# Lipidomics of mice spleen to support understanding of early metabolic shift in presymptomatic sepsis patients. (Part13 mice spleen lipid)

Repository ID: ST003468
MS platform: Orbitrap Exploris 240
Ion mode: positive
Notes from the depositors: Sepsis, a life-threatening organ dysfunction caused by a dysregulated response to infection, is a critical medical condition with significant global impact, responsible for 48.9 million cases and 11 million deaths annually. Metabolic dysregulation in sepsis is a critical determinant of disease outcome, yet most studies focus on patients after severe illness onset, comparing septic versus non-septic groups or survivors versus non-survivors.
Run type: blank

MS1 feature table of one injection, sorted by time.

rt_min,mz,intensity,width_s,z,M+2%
5.75,746.149,8.3e4,15,1,57
5.75,609.881,5.6e4,70,-,-
5.75,772.563,5.2e4,7,-,-
5.75,782.236,5.1e4,10,-,-
5.76,952.707,7.5e4,13,-,-
5.76,719.541,7.5e4,9,-,-
5.76,765.058,5.3e4,8,-,-
5.76,734.302,4.8e4,24,-,-
5.78,742.245,8.3e4,5,1,-
5.78,731.535,7.0e4,25,-,-
5.78,733.705,5.5e4,13,-,-
5.79,690.179,2.1e5,11,1,29
5.79,775.066,7.5e4,7,-,-
5.79,789.576,5.2e4,21,-,-
5.81,806.588,5.2e4,5,-,-
5.81,757.554,5.0e4,5,3,-
5.82,868.644,4.9e4,10,-,-
5.84,973.058,6.9e4,9,-,-
5.84,716.521,5.8e4,28,-,-
5.86,765.560,7.2e4,6,-,-
5.86,719.038,5.4e4,19,-,-
5.86,571.429,4.8e4,50,-,-
5.88,953.042,9.4e4,27,-,-
5.88,733.549,7.3e4,32,2,-
5.88,774.562,5.1e4,54,-,-
5.89,626.216,1.1e5,6,1,-
5.89,856.634,5.3e4,15,-,-
5.92,733.800,7.3e4,22,-,-
5.96,972.724,8.8e4,11,-,-
5.96,440.410,7.9e4,5,-,-
5.96,750.382,5.8e4,17,3,-
5.97,784.572,5.5e4,19,-,-
5.97,972.055,5.4e4,30,-,-
6.00,758.054,4.9e4,9,-,-
6.01,750.550,6.2e4,14,-,-
6.02,910.216,5.5e4,13,1,87
6.03,798.264,5.3e4,20,-,-
6.05,991.402,6.1e4,14,-,-
6.05,774.898,6.0e4,29,-,-
6.05,775.065,5.4e4,17,-,-
6.05,601.374,5.3e4,36,-,-
6.07,767.728,7.1e4,13,-,-
6.08,681.495,5.7e4,15,-,-
6.12,847.604,1.2e5,7,1,-
6.12,760.391,5.9e4,15,-,-
6.12,818.594,4.8e4,7,-,-
6.14,748.311,1.0e5,15,-,-
6.14,753.058,6.0e4,36,-,-
6.14,740.556,5.4e4,4,-,-
6.15,760.225,1.0e5,11,-,-
6.15,835.226,4.8e4,15,-,-
6.15,467.820,4.8e4,121,-,-
6.16,784.738,7.7e4,17,-,-
6.16,759.568,5.1e4,24,-,-
6.17,748.559,5.8e4,17,-,-
6.17,760.055,5.3e4,17,-,-
6.18,736.040,6.6e4,11,2,-
6.18,801.583,6.6e4,8,-,-
6.19,879.285,2.2e5,6,1,43
6.19,906.314,1.2e5,7,1,77
6.19,892.300,1.1e5,11,1,73
6.19,777.402,8.9e4,10,-,-
6.19,743.210,6.0e4,28,-,-
6.19,801.750,5.5e4,10,-,-
6.19,871.180,5.4e4,5,1,78
6.19,703.507,4.9e4,18,-,-
6.19,1006.720,4.9e4,35,-,-
6.21,767.394,8.0e4,11,-,-
6.21,748.060,7.0e4,24,-,-
6.22,991.736,8.6e4,26,3,-
6.22,767.561,6.6e4,22,-,-
6.22,967.317,4.9e4,15,-,-
6.22,753.218,4.8e4,10,-,-
6.23,777.067,7.7e4,15,-,-
6.23,617.385,5.0e4,11,-,-
6.24,769.896,5.8e4,24,-,-
6.24,675.419,5.1e4,21,-,-
6.25,762.821,7.5e4,20,-,-
6.25,752.885,7.0e4,11,-,-
6.26,763.072,7.9e4,28,-,-
6.28,721.205,4.9e4,13,-,-
6.29,728.535,4.8e4,15,-,-
6.30,770.230,4.9e4,14,-,-
6.33,1011.083,7.8e4,29,-,-
6.36,715.215,7.4e4,5,-,-
6.36,769.728,7.4e4,5,-,-
6.37,787.075,6.8e4,11,-,-
6.37,794.078,5.8e4,14,3,-
6.37,756.560,5.6e4,7,-,-
6.38,714.214,9.1e4,7,-,-
6.39,1011.418,6.4e4,17,-,-
6.39,716.213,5.2e4,6,-,-
6.40,755.557,1.2e5,9,-,-
6.40,770.062,5.3e4,25,-,-
6.41,786.908,6.6e4,28,-,-
6.43,762.563,7.1e4,26,-,-
6.43,786.740,5.2e4,6,2,-
6.44,745.714,5.1e4,21,-,-
6.44,745.880,5.0e4,22,-,-
6.45,779.737,6.2e4,25,-,-
